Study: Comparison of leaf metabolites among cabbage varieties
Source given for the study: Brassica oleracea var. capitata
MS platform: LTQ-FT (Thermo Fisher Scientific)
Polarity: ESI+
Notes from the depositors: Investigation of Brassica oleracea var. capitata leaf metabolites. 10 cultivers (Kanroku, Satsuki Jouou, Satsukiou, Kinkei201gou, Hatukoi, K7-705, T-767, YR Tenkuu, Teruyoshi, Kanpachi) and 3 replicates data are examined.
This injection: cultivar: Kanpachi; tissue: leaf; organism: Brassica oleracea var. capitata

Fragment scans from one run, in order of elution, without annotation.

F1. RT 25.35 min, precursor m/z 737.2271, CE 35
# Top [50-100%]
369.0438
# Mid [4-15%]
350.9793

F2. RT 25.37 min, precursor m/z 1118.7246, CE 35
# Top [50-100%]
990.3075, 1068.5287, 448.1511, 806.2495
# High [15-50%]
681.1228, 1100.4580, 1034.7512

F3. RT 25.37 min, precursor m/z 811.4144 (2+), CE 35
# Top [50-100%]
737.0576, 680.1593, 736.3145
# High [15-50%]
788.2656, 1164.5989, 1165.6064, 722.7089, 666.1819
# Mid [4-15%]
681.0369, 793.5052, 1065.5911, 1221.5444, 728.1542, 1222.6155, 1066.6055, 1166.6588, 802.1575, 994.4846, 671.5225, 789.0701
# Low [0-4%]
666.9222, 308.2513, 456.2922, 801.3334, 787.5574, 439.2967

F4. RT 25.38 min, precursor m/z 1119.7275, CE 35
# Top [50-100%]
760.3210, 877.2499
# Mid [4-15%]
1100.6450

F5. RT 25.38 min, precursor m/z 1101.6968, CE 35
# Top [50-100%]
665.2897
# High [15-50%]
1083.6274, 647.2188, 1043.5104, 485.2831
# Mid [4-15%]
607.3123, 892.4110, 486.2338, 970.4701, 891.3921, 504.2235, 339.1909, 988.5104
# Low [0-4%]
391.2579, 632.4028, 745.3462, 514.2319

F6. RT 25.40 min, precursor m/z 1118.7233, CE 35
# Top [50-100%]
1118.7297, 1088.4817, 681.4814, 691.8494, 1100.5920
# High [15-50%]
1009.4443, 776.5356, 797.9601

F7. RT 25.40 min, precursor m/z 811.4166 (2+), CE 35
# Top [50-100%]
736.6577
# High [15-50%]
680.1412, 737.5566
# Mid [4-15%]
788.6342, 1164.5079, 722.7255, 1165.5530, 666.1895, 681.0510, 787.8485, 1221.5790, 793.6848, 1065.4626, 801.7451, 1066.5101, 1222.6885, 1166.5442, 727.7033
# Low [0-4%]
308.2408, 723.5932, 994.5005

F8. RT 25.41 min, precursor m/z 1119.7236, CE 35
# Top [50-100%]
1101.2740
# High [15-50%]
998.5288, 689.6357, 1083.6963
# Mid [4-15%]
1101.8887

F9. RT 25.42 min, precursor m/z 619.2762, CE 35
# Top [50-100%]
575.1441, 601.1866
# High [15-50%]
452.2405
# Mid [4-15%]
460.2458
# Low [0-4%]
496.0616

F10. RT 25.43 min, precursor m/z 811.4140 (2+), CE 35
# Top [50-100%]
736.6694
# High [15-50%]
680.1380, 737.4622, 788.2219
# Mid [4-15%]
722.7322, 1165.5144, 1164.5591, 666.5443, 793.2928, 680.9092, 794.0105, 1221.5819, 1222.5369, 1065.4941, 789.0569, 1166.5544, 801.7396, 1066.5730
# Low [0-4%]
727.7551, 665.8878, 994.5283, 723.5469, 995.4894

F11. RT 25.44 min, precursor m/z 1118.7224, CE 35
# Top [50-100%]
756.1688
# High [15-50%]
687.5468, 887.4902, 649.5861, 1003.7988, 1091.5155, 580.3143
# Mid [4-15%]
944.4606, 938.3164

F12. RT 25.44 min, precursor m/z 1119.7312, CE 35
# Top [50-100%]
631.7701, 1038.8984, 1097.5710, 948.4852
# High [15-50%]
760.3270
# Mid [4-15%]
1039.5022, 957.3538
